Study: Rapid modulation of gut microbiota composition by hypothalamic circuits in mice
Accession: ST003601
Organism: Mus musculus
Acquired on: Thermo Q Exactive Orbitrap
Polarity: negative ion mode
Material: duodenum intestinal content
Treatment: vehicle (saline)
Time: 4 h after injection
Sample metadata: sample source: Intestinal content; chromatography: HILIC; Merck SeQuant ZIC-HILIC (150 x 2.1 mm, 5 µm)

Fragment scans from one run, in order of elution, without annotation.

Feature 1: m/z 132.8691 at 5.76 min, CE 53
68.996 100
91.990 73
112.987 20
113.959 15
132.869 59

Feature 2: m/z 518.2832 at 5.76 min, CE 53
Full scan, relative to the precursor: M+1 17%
63.028 8
79.958 18
81.954 76
82.962 13
83.959 8
91.992 16
102.932 9
125.914 7
246.221 9
518.288 100

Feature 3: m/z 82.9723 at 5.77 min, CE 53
59.454 87
62.443 99
78.498 100
80.482 98

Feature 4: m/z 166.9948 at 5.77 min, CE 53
68.996 100
90.047 71
91.990 66
99.919 67

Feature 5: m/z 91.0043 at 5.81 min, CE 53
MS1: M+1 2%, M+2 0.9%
54.246 100
60.479 84
66.071 91

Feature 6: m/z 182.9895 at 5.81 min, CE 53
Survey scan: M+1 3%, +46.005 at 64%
68.996 100
112.987 25

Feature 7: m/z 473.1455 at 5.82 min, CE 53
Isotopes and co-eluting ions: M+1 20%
51.071 28
53.080 28
83.072 30
91.989 100
91.995 56
100.127 28
140.977 32
193.876 34
232.843 35
305.052 39
337.659 37
370.971 49

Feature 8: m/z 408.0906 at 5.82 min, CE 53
71.254 69
90.689 68
91.990 100
266.207 74
395.362 87

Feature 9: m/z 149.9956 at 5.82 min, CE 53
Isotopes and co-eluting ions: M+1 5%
50.133 71
60.618 70
91.992 100
100.633 69
102.755 66
109.317 77
114.723 80
129.114 80

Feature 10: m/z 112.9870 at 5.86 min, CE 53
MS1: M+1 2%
68.996 100
91.993 3

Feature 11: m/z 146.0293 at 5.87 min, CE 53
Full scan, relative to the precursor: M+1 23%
68.896 20
70.643 21
72.879 20
84.572 21
86.713 25
91.993 100
110.535 25

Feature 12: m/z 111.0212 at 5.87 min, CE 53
73.458 98
73.483 78
87.198 100
90.855 81

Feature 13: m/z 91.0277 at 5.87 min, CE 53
56.764 75
59.986 100
61.207 85

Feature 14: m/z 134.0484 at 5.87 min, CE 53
54.994 33
56.755 25
62.826 26
68.148 28
78.980 27
134.049 100

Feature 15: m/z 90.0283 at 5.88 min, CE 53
61.636 70
77.526 90
90.028 100

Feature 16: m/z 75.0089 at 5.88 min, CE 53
52.641 39
56.241 35
75.009 100

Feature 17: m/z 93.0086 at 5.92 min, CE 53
60.586 72
65.173 69
71.058 75
72.951 87
89.534 100

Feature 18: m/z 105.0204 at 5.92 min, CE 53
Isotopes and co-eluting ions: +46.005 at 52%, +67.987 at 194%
50.049 22
72.993 32
75.009 41
105.021 100

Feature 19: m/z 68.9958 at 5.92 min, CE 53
50.323 83
51.284 81
51.691 92
53.172 86
54.182 86
56.110 84
57.106 88
58.721 88
58.973 89
60.549 90
61.090 78
62.048 79
63.785 94
64.032 95
64.791 89
65.905 76
66.066 90
66.102 100
66.197 79
66.256 87
66.359 86
67.430 95

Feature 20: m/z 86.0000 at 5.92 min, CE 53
50.118 31
53.411 36
86.000 100

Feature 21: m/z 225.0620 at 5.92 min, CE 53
91.990 100
91.995 32
101.939 33
103.989 29
134.825 31

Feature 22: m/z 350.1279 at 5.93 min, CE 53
50.019 39
63.024 41
79.958 89
91.992 100
108.993 46
134.924 50
233.769 47
270.872 53

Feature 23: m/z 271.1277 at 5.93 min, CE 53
54.376 83
64.721 70
72.616 100
151.233 86
214.240 92
218.736 94

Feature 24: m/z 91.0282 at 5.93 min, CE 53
56.736 100

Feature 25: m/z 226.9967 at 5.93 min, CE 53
91.993 100
94.085 52
137.071 60
139.984 61
208.833 68

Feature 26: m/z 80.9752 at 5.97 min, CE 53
63.541 64
70.312 100
71.788 72
74.008 77

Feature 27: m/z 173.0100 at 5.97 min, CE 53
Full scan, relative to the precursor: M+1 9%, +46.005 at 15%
71.794 83
72.749 80
75.898 72
91.991 100
107.748 76

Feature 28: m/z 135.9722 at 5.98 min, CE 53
57.528 74
62.800 78
65.233 75
68.166 76
86.702 100
91.171 87
120.684 86
131.386 76

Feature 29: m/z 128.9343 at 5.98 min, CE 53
66.003 78
84.944 100
91.989 78
100.123 96

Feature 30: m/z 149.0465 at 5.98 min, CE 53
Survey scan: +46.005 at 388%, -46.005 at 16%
75.995 22
91.991 100
101.059 24
114.994 24
138.115 22

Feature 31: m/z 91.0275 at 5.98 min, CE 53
52.768 87
53.074 76
57.081 89
57.234 89
69.817 83
71.023 99
71.394 100
71.595 91
81.642 98
84.318 99

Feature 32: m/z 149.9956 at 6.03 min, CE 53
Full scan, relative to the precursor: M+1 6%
50.074 80
70.572 95
149.997 100

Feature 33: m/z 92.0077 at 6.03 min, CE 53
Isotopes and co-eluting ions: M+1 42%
54.150 81
54.274 75
58.019 84
64.179 94
66.331 100
81.803 99
86.029 92

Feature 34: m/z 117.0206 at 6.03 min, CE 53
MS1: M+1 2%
56.520 12
59.663 10
73.030 100
91.992 13
117.021 22

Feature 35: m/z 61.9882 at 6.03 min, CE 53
61.988 100

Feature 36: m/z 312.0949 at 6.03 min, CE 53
63.796 23
64.366 22
91.989 100
102.262 25
108.639 26
116.423 27
131.340 28
134.049 28
146.333 27
159.586 25
168.573 32
277.287 27

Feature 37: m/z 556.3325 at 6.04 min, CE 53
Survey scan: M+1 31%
79.958 100
91.990 47
102.039 45
152.021 53
267.124 49
276.924 50
347.956 47
459.957 51
556.333 86

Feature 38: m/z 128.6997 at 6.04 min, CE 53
55.944 43
64.097 44
84.944 65
91.991 100

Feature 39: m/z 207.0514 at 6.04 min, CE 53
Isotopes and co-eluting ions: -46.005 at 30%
60.499 73
63.341 71
64.584 71
67.139 81
68.135 68
87.819 100
91.993 79
103.062 80
155.681 80
191.684 80

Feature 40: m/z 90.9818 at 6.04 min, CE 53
51.762 82
53.963 90
72.326 94
79.412 100

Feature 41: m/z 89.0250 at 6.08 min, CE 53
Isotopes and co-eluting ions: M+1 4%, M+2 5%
52.971 3
59.391 3
64.414 4
65.187 4
70.097 3
89.025 100

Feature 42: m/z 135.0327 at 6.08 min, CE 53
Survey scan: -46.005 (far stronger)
53.939 33
62.013 33
89.025 55
91.990 70
92.026 100
135.033 65

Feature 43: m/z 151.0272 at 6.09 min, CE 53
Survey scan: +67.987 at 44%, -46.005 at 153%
53.058 34
57.022 30
65.000 42
67.040 30
91.990 100
91.995 45
151.027 40

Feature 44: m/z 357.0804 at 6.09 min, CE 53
58.030 32
91.989 100
91.995 70
216.030 40

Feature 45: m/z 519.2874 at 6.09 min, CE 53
81.954 46
91.988 35
135.971 17
308.815 22
413.153 19
519.290 100

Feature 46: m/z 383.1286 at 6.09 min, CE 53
80.965 31
88.114 21
91.991 100
198.086 23
302.987 25

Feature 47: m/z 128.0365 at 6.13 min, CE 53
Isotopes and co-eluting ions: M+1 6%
50.946 15
50.962 17
55.052 20
63.061 14
63.905 15
91.989 63
128.037 100

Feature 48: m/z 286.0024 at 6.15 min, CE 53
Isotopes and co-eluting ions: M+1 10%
91.992 14
118.031 33
120.047 21
132.047 18
134.063 23
137.860 8
144.047 8
147.034 47
160.042 38
162.057 100
206.046 22
208.771 9
266.038 8
286.004 20

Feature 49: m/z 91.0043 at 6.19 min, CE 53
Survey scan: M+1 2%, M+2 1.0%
55.522 74
57.810 100
67.962 90
77.579 91

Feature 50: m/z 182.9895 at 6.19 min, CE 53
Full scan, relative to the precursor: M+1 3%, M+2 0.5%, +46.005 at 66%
68.996 100
112.987 24

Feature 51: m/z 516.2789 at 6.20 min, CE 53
79.958 47
80.957 3
80.966 7
81.954 51
82.961 7
91.993 2
106.982 5
108.978 5
124.008 2
126.004 3
516.286 100
